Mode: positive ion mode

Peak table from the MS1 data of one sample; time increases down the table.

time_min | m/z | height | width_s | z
17.67 | 539.526 | 5.0e1 | 3 | -
17.67 | 945.808 | 3.9e1 | 8 | -
17.67 | 854.785 | 2.6e1 | 6 | -
17.67 | 611.494 | 2.0e1 | 4 | -
17.68 | 734.767 | 7.0e1 | 9 | -
17.68 | 1246.742 | 5.9e1 | 7 | -
17.68 | 714.651 | 5.0e1 | 6 | -
17.68 | 744.691 | 4.9e1 | 6 | -
17.68 | 605.884 | 4.8e1 | 7 | -
17.68 | 786.770 | 3.2e1 | 6 | -
17.68 | 528.529 | 3.1e1 | 6 | -
17.68 | 513.508 | 2.2e1 | 5 | -
17.69 | 526.523 | 6.9e1 | 6 | -
17.69 | 682.608 | 4.9e1 | 4 | -
17.69 | 685.612 | 4.8e1 | 7 | -
17.69 | 569.565 | 4.3e1 | 4 | -
17.69 | 542.549 | 3.7e1 | 5 | -
17.69 | 242.924 | 3.3e1 | 5 | -
17.69 | 557.453 | 3.1e1 | 5 | -
17.69 | 567.878 | 2.8e1 | 6 | -
17.69 | 803.755 | 2.4e1 | 5 | -
17.69 | 338.330 | 2.2e1 | 5 | -
17.69 | 991.784 | 2.0e1 | 3 | -
17.70 | 670.599 | 6.8e1 | 8 | -
17.70 | 575.515 | 6.8e1 | 14 | -
17.70 | 668.600 | 6.2e1 | 7 | -
17.70 | 584.585 | 5.5e1 | 5 | -
17.71 | 581.551 | 7.5e1 | 4 | -
17.71 | 539.514 | 5.7e1 | 2 | -
17.71 | 809.843 | 5.2e1 | 12 | -
17.71 | 625.634 | 4.6e1 | 5 | -
17.71 | 673.864 | 4.4e1 | 4 | -
17.71 | 559.475 | 3.9e1 | 4 | -
17.71 | 1142.712 | 2.7e1 | 6 | -
17.71 | 1149.781 | 2.6e1 | 8 | -
17.71 | 499.881 | 2.1e1 | 5 | -
17.72 | 637.628 | 7.5e1 | 3 | -
17.72 | 560.505 | 6.0e1 | 5 | -
17.72 | 671.604 | 5.4e1 | 9 | -
17.72 | 691.665 | 4.4e1 | 10 | -
17.72 | 545.456 | 3.6e1 | 4 | -
17.72 | 907.808 | 2.3e1 | 4 | -
17.72 | 1149.750 | 1.9e1 | 4 | -
17.72 | 227.954 | 1.6e1 | 3 | -
17.72 | 886.763 | 1.5e1 | 4 | -
17.72 | 695.462 | 1.3e1 | 4 | -
17.72 | 577.533 | 6.9e1 | 8 | -
17.72 | 520.473 | 5.6e1 | 5 | -
17.72 | 641.565 | 5.4e1 | 3 | -
17.72 | 587.508 | 4.9e1 | 6 | -
17.72 | 547.487 | 4.7e1 | 6 | -
17.72 | 406.322 | 3.9e1 | 7 | -
17.72 | 685.405 | 3.8e1 | 4 | -
17.72 | 543.436 | 3.1e1 | 4 | -
17.72 | 431.910 | 2.1e1 | 5 | -
17.73 | 656.589 | 7.5e1 | 12 | -
17.73 | 615.537 | 6.7e1 | 18 | -
17.73 | 546.486 | 5.8e1 | 6 | -
17.73 | 512.501 | 5.7e1 | 12 | -
17.73 | 561.497 | 5.7e1 | 3 | -
17.73 | 572.503 | 5.6e1 | 6 | -
17.73 | 731.686 | 3.6e1 | 6 | -
17.73 | 719.684 | 3.1e1 | 6 | -
17.73 | 486.497 | 2.2e1 | 6 | -
17.74 | 614.536 | 7.5e1 | 5 | -
17.74 | 577.523 | 6.9e1 | 4 | -
17.74 | 469.916 | 6.1e1 | 7 | -
17.74 | 870.749 | 4.6e1 | 6 | -
17.74 | 585.475 | 4.4e1 | 4 | -
17.74 | 555.550 | 3.8e1 | 11 | -
17.74 | 877.830 | 3.5e1 | 4 | -
17.74 | 766.683 | 3.5e1 | 6 | -
17.74 | 789.772 | 2.1e1 | 4 | -
17.74 | 763.502 | 2.1e1 | 7 | -
17.75 | 659.603 | 7.5e1 | 9 | -
17.75 | 712.639 | 5.5e1 | 3 | -
17.75 | 655.571 | 5.1e1 | 7 | -
17.75 | 732.712 | 4.8e1 | 4 | -
17.75 | 598.606 | 4.6e1 | 4 | -
17.75 | 498.491 | 4.3e1 | 4 | -
17.75 | 544.462 | 3.3e1 | 4 | -
17.75 | 713.633 | 3.3e1 | 6 | -
17.75 | 484.475 | 3.1e1 | 6 | -
17.75 | 468.444 | 2.3e1 | 11 | -
17.75 | 651.840 | 1.8e1 | 3 | -
17.76 | 565.531 | 7.6e1 | 6 | -
17.76 | 560.498 | 7.5e1 | 4 | -
17.76 | 603.546 | 7.4e1 | 5 | -
17.76 | 549.500 | 6.9e1 | 4 | -
17.76 | 601.526 | 6.4e1 | 10 | -
17.76 | 665.639 | 6.2e1 | 3 | -
17.76 | 714.668 | 5.6e1 | 5 | -
17.76 | 657.579 | 5.5e1 | 10 | -
17.76 | 583.577 | 5.1e1 | 5 | -
17.76 | 523.482 | 4.4e1 | 4 | -
17.76 | 613.518 | 4.4e1 | 5 | -
17.76 | 740.670 | 2.9e1 | 4 | -
17.76 | 495.463 | 2.7e1 | 5 | -
17.77 | 661.619 | 7.3e1 | 9 | -
17.77 | 628.556 | 7.0e1 | 3 | -
17.77 | 556.552 | 5.0e1 | 3 | -
17.77 | 559.483 | 4.5e1 | 4 | -
17.77 | 542.541 | 4.1e1 | 3 | -
17.77 | 694.489 | 3.2e1 | 7 | -
17.77 | 569.448 | 2.9e1 | 6 | -
17.77 | 502.423 | 1.9e1 | 3 | -
17.77 | 589.535 | 6.6e1 | 6 | -
17.77 | 587.506 | 5.2e1 | 2 | -
17.77 | 535.485 | 5.2e1 | 3 | -
17.77 | 506.460 | 3.9e1 | 4 | -
17.77 | 482.459 | 3.5e1 | 4 | -
17.77 | 326.865 | 2.1e1 | 4 | -
17.77 | 338.329 | 2.1e1 | 4 | -
17.78 | 589.526 | 7.5e1 | 7 | -
17.78 | 629.554 | 6.8e1 | 11 | -
17.78 | 558.484 | 4.7e1 | 4 | -
17.78 | 533.471 | 4.1e1 | 4 | -
17.78 | 571.483 | 3.8e1 | 3 | -
17.78 | 494.454 | 3.7e1 | 3 | -
17.78 | 476.402 | 1.5e1 | 4 | -
17.79 | 692.676 | 7.7e1 | 5 | -
17.79 | 129.986 | 3.3e1 | 6 | -
17.81 | 419.795 | 5.1e1 | 3 | -
17.82 | 304.876 | 7.4e1 | 5 | -
17.82 | 103.505 | 5.8e1 | 2 | -
17.82 | 422.787 | 5.4e1 | 4 | -
17.82 | 377.788 | 3.4e1 | 2 | -
17.83 | 375.782 | 6.7e1 | 3 | -
17.83 | 190.979 | 6.1e1 | 4 | -
17.83 | 201.972 | 4.3e1 | 2 | -
17.83 | 108.962 | 3.1e1 | 5 | -
17.83 | 124.955 | 3.1e1 | 5 | -
17.83 | 479.710 | 3.0e1 | 3 | -
17.83 | 229.853 | 2.1e1 | 3 | -
17.83 | 129.949 | 1.7e1 | 3 | -
17.85 | 420.778 | 5.7e1 | 7 | -
17.85 | 158.000 | 3.1e1 | 6 | -
17.86 | 110.518 | 4.8e1 | 15 | -
17.86 | 127.969 | 2.2e1 | 6 | -
17.87 | 145.926 | 4.4e1 | 4 | -
17.87 | 163.986 | 3.2e1 | 6 | -
17.88 | 253.901 | 4.4e1 | 3 | -
17.88 | 195.993 | 1.6e1 | 3 | -
17.88 | 294.860 | 4.1e1 | 5 | -
17.88 | 153.982 | 3.2e1 | 5 | -
17.89 | 174.950 | 7.5e1 | 3 | -
17.89 | 293.851 | 6.5e1 | 2 | -
17.89 | 294.853 | 5.5e1 | 6 | -
17.89 | 137.980 | 3.6e1 | 5 | -
17.90 | 358.802 | 4.9e1 | 7 | -
17.90 | 425.766 | 2.9e1 | 3 | -
17.90 | 277.861 | 2.8e1 | 5 | -
17.90 | 129.958 | 2.3e1 | 4 | -
17.90 | 175.944 | 1.9e1 | 3 | -
17.90 | 248.860 | 1.8e1 | 5 | -
17.91 | 112.955 | 7.0e1 | 15 | -
17.91 | 156.964 | 5.2e1 | 9 | -
17.91 | 363.790 | 4.0e1 | 7 | -
17.91 | 117.933 | 3.1e1 | 17 | -
17.92 | 363.776 | 4.4e1 | 8 | -
17.92 | 115.967 | 3.9e1 | 3 | -
17.92 | 109.019 | 2.4e1 | 14 | -
17.93 | 263.859 | 3.9e1 | 6 | -
17.93 | 122.961 | 1.7e1 | 5 | -
17.93 | 313.905 | 1.7e1 | 5 | -
17.94 | 143.960 | 5.0e1 | 7 | -
17.94 | 111.518 | 1.2e1 | 4 | -
17.94 | 350.860 | 3.9e1 | 3 | -
17.94 | 406.785 | 2.2e1 | 5 | -
17.94 | 185.913 | 2.1e1 | 7 | -
17.94 | 423.757 | 1.8e1 | 3 | -
17.95 | 171.988 | 7.1e1 | 17 | -
17.95 | 144.979 | 4.9e1 | 4 | -
17.95 | 236.936 | 3.7e1 | 9 | -
17.95 | 225.891 | 2.3e1 | 8 | -
17.95 | 136.457 | 2.0e1 | 12 | -
17.95 | 187.953 | 1.6e1 | 6 | -
17.95 | 105.962 | 1.5e1 | 5 | -
17.96 | 455.759 | 3.8e1 | 8 | -
17.97 | 210.923 | 7.3e1 | 7 | -
17.97 | 414.735 | 6.4e1 | 4 | -
17.97 | 531.748 | 2.9e1 | 5 | -
17.97 | 191.922 | 2.2e1 | 4 | -
17.97 | 537.687 | 1.9e1 | 3 | -
17.97 | 148.973 | 1.3e1 | 5 | -
17.98 | 223.905 | 3.0e1 | 6 | -
17.98 | 456.754 | 1.8e1 | 6 | -
17.98 | 183.978 | 1.4e1 | 6 | -
17.98 | 122.967 | 1.2e1 | 7 | -
17.99 | 410.765 | 3.2e1 | 4 | -
17.99 | 652.629 | 1.9e1 | 3 | -
17.99 | 488.734 | 1.8e1 | 4 | -
17.99 | 291.857 | 1.3e1 | 6 | -
17.99 | 133.969 | 3.1e1 | 5 | -
17.99 | 427.765 | 2.4e1 | 6 | -
17.99 | 140.959 | 2.1e1 | 5 | -
17.99 | 490.715 | 2.0e1 | 8 | -
17.99 | 307.853 | 2.0e1 | 8 | -
17.99 | 117.954 | 1.9e1 | 4 | -
17.99 | 223.986 | 1.8e1 | 5 | -
17.99 | 200.998 | 1.7e1 | 9 | -
17.99 | 148.469 | 1.6e1 | 7 | -
18.00 | 127.454 | 1.8e1 | 12 | -
18.00 | 134.471 | 1.7e1 | 13 | -
18.00 | 538.708 | 1.6e1 | 4 | -
18.00 | 537.698 | 1.5e1 | 3 | -
18.00 | 160.969 | 1.5e1 | 4 | -
18.00 | 347.875 | 1.5e1 | 6 | -
18.00 | 152.990 | 1.3e1 | 6 | -
18.01 | 114.965 | 7.6e1 | 28 | -
18.01 | 131.969 | 2.5e1 | 6 | -
18.01 | 503.738 | 2.4e1 | 7 | -
18.01 | 241.386 | 2.1e1 | 7 | -
18.01 | 306.866 | 1.9e1 | 7 | -
18.01 | 166.442 | 1.8e1 | 5 | -
18.01 | 505.741 | 1.2e1 | 4 | -
18.02 | 165.446 | 6.5e1 | 16 | -
18.02 | 223.910 | 2.5e1 | 7 | -
18.02 | 131.931 | 2.3e1 | 5 | -
18.02 | 180.983 | 1.3e1 | 4 | -
18.02 | 100.008 | 1.2e1 | 7 | -
18.03 | 139.962 | 6.4e1 | 15 | -
18.03 | 309.837 | 2.9e1 | 5 | -
18.03 | 125.465 | 2.3e1 | 11 | -
18.04 | 146.977 | 2.4e1 | 3 | -
18.04 | 603.664 | 1.8e1 | 5 | -
18.04 | 416.738 | 1.6e1 | 4 | -
18.04 | 103.960 | 1.4e1 | 4 | -
18.05 | 414.736 | 5.7e1 | 13 | -
18.05 | 275.886 | 3.2e1 | 10 | -
18.05 | 117.938 | 3.1e1 | 4 | -
18.05 | 235.946 | 1.7e1 | 5 | -
18.06 | 385.822 | 5.6e1 | 4 | -
18.06 | 133.971 | 2.1e1 | 2 | -
18.06 | 151.944 | 1.9e1 | 6 | -
18.06 | 457.740 | 1.7e1 | 5 | -
18.06 | 148.465 | 1.5e1 | 3 | -
18.07 | 117.965 | 1.4e1 | 4 | -
18.07 | 443.738 | 1.3e1 | 3 | -
18.08 | 143.956 | 4.2e1 | 7 | -
18.08 | 410.760 | 4.2e1 | 13 | -
18.09 | 115.967 | 5.0e1 | 11 | -
18.09 | 291.848 | 1.9e1 | 3 | -
18.10 | 293.841 | 7.0e1 | 8 | -
18.10 | 108.962 | 1.3e1 | 10 | -
18.10 | 287.881 | 7.3e1 | 6 | -
18.10 | 153.943 | 2.4e1 | 6 | -
18.10 | 276.886 | 2.0e1 | 4 | -
18.10 | 562.649 | 1.6e1 | 4 | -
18.10 | 335.870 | 1.2e1 | 4 | -
18.10 | 203.388 | 1.2e1 | 5 | -
18.11 | 159.963 | 7.4e1 | 13 | -
18.11 | 304.882 | 2.5e1 | 4 | -
18.11 | 105.962 | 1.2e1 | 5 | -
18.12 | 131.929 | 1.8e1 | 6 | -
18.12 | 183.978 | 1.3e1 | 4 | -
18.13 | 308.846 | 1.3e1 | 4 | -
18.13 | 500.747 | 1.2e1 | 3 | -
18.14 | 408.771 | 3.2e1 | 9 | -
18.15 | 334.863 | 6.2e1 | 5 | -
18.15 | 144.933 | 2.1e1 | 4 | -
18.15 | 111.519 | 1.2e1 | 4 | -
18.16 | 111.967 | 7.0e1 | 11 | -
18.16 | 311.845 | 1.9e1 | 4 | -
18.16 | 166.441 | 1.2e1 | 7 | -
18.16 | 143.957 | 4.4e1 | 28 | -
18.17 | 310.840 | 5.2e1 | 5 | -
18.17 | 210.917 | 2.3e1 | 4 | -
18.17 | 131.969 | 1.9e1 | 8 | -
18.17 | 195.918 | 1.5e1 | 7 | -
18.17 | 136.460 | 1.5e1 | 5 | -
18.18 | 159.967 | 6.4e1 | 4 | -
18.18 | 338.842 | 4.9e1 | 5 | -
18.21 | 310.846 | 3.8e1 | 8 | -
18.21 | 276.889 | 1.8e1 | 5 | -
18.21 | 149.950 | 1.9e1 | 7 | -
18.21 | 171.986 | 1.2e1 | 3 | -
18.22 | 234.941 | 4.6e1 | 8 | -
18.25 | 107.948 | 1.2e1 | 13 | -
18.26 | 139.964 | 4.7e1 | 11 | -
18.26 | 263.860 | 3.1e1 | 10 | -
18.27 | 193.916 | 6.9e1 | 12 | -
18.27 | 115.966 | 3.0e1 | 3 | -
18.28 | 386.821 | 1.7e1 | 6 | -
18.30 | 140.951 | 1.9e1 | 5 | -
18.30 | 276.886 | 1.8e1 | 5 | -
18.30 | 125.959 | 1.2e1 | 6 | -
18.31 | 246.861 | 6.0e1 | 9 | -
18.31 | 338.839 | 3.8e1 | 9 | -
18.31 | 408.788 | 2.9e1 | 13 | -
18.32 | 145.924 | 2.7e1 | 3 | -
18.34 | 159.965 | 4.4e1 | 4 | -
18.34 | 131.925 | 1.2e1 | 2 | -
18.36 | 135.947 | 1.4e1 | 3 | -
18.37 | 112.959 | 2.0e1 | 4 | -
18.37 | 146.933 | 1.8e1 | 4 | -
18.38 | 117.935 | 4.0e1 | 21 | -
18.38 | 118.943 | 3.2e1 | 10 | -
18.38 | 110.014 | 1.4e1 | 4 | -
18.42 | 149.945 | 1.2e1 | 3 | -
18.43 | 140.956 | 1.7e1 | 3 | -
18.44 | 153.941 | 1.2e1 | 5 | -
18.46 | 363.779 | 1.3e1 | 4 | -
18.47 | 112.955 | 2.1e1 | 10 | -
18.48 | 100.930 | 2.2e1 | 6 | -
18.49 | 414.730 | 1.4e1 | 4 | -
18.49 | 115.964 | 1.4e1 | 4 | -
18.50 | 415.747 | 1.4e1 | 3 | -
18.51 | 159.963 | 3.6e1 | 4 | -
18.54 | 275.886 | 1.4e1 | 4 | -
18.54 | 262.863 | 1.4e1 | 6 | -
18.55 | 142.953 | 2.9e1 | 5 | -
18.55 | 210.920 | 1.2e1 | 3 | -
18.56 | 107.949 | 1.7e1 | 10 | -
18.57 | 145.927 | 4.4e1 | 14 | -
18.58 | 100.929 | 2.1e1 | 4 | -
18.58 | 140.994 | 1.4e1 | 4 | -
18.61 | 186.956 | 3.4e1 | 6 | -
18.62 | 135.945 | 2.8e1 | 7 | -
18.63 | 408.775 | 1.4e1 | 4 | -
18.64 | 118.940 | 6.8e1 | 19 | -
18.66 | 258.880 | 3.4e1 | 9 | -
18.69 | 195.918 | 1.2e1 | 4 | -
18.71 | 143.956 | 4.4e1 | 12 | -
18.71 | 146.935 | 2.8e1 | 21 | -
18.71 | 154.963 | 1.3e1 | 4 | -
18.71 | 130.963 | 4.6e1 | 18 | -
18.71 | 159.962 | 2.2e1 | 7 | -
18.71 | 100.929 | 2.1e1 | 6 | -
18.71 | 107.947 | 1.9e1 | 5 | -
18.76 | 142.958 | 3.6e1 | 12 | -
18.76 | 338.839 | 1.3e1 | 5 | -
18.78 | 193.922 | 1.7e1 | 6 | -
18.79 | 139.962 | 2.9e1 | 5 | -
18.81 | 186.946 | 2.3e1 | 6 | -
18.82 | 107.950 | 2.0e1 | 8 | -
18.82 | 159.964 | 2.2e1 | 4 | -
18.83 | 146.932 | 2.4e1 | 11 | -
18.83 | 100.930 | 1.7e1 | 4 | -
18.84 | 118.941 | 6.4e1 | 25 | -
18.86 | 135.942 | 4.0e1 | 5 | -
18.86 | 117.933 | 3.9e1 | 18 | -
18.86 | 258.886 | 2.2e1 | 4 | -
18.86 | 139.957 | 1.6e1 | 3 | -
18.87 | 143.958 | 3.4e1 | 6 | -
18.89 | 186.954 | 2.6e1 | 2 | -
18.91 | 159.964 | 1.8e1 | 8 | -
18.95 | 139.963 | 2.1e1 | 22 | -
18.97 | 130.966 | 3.8e1 | 6 | -
18.97 | 142.960 | 2.1e1 | 13 | -
18.97 | 262.853 | 1.3e1 | 8 | -
18.98 | 154.972 | 1.3e1 | 6 | -
18.99 | 118.942 | 6.5e1 | 22 | -
19.02 | 130.963 | 3.3e1 | 7 | -
19.02 | 100.929 | 1.8e1 | 5 | -
19.04 | 135.943 | 3.3e1 | 8 | -
19.09 | 263.856 | 1.4e1 | 6 | -
19.11 | 159.960 | 1.8e1 | 7 | -
19.16 | 145.928 | 5.2e1 | 23 | -
19.17 | 130.964 | 3.5e1 | 11 | -
19.19 | 163.932 | 1.7e1 | 4 | -
19.21 | 146.934 | 2.1e1 | 11 | -
19.26 | 163.937 | 2.0e1 | 4 | -
19.27 | 258.880 | 1.5e1 | 6 | -
19.29 | 145.930 | 4.7e1 | 7 | -
19.30 | 146.936 | 1.9e1 | 3 | -
19.31 | 107.948 | 1.7e1 | 12 | -
19.33 | 135.943 | 3.9e1 | 7 | 1
19.33 | 100.934 | 1.8e1 | 4 | -
19.35 | 139.959 | 1.5e1 | 9 | -
19.37 | 114.967 | 1.4e1 | 6 | -
19.39 | 146.933 | 1.9e1 | 8 | -
19.41 | 163.936 | 1.9e1 | 4 | -
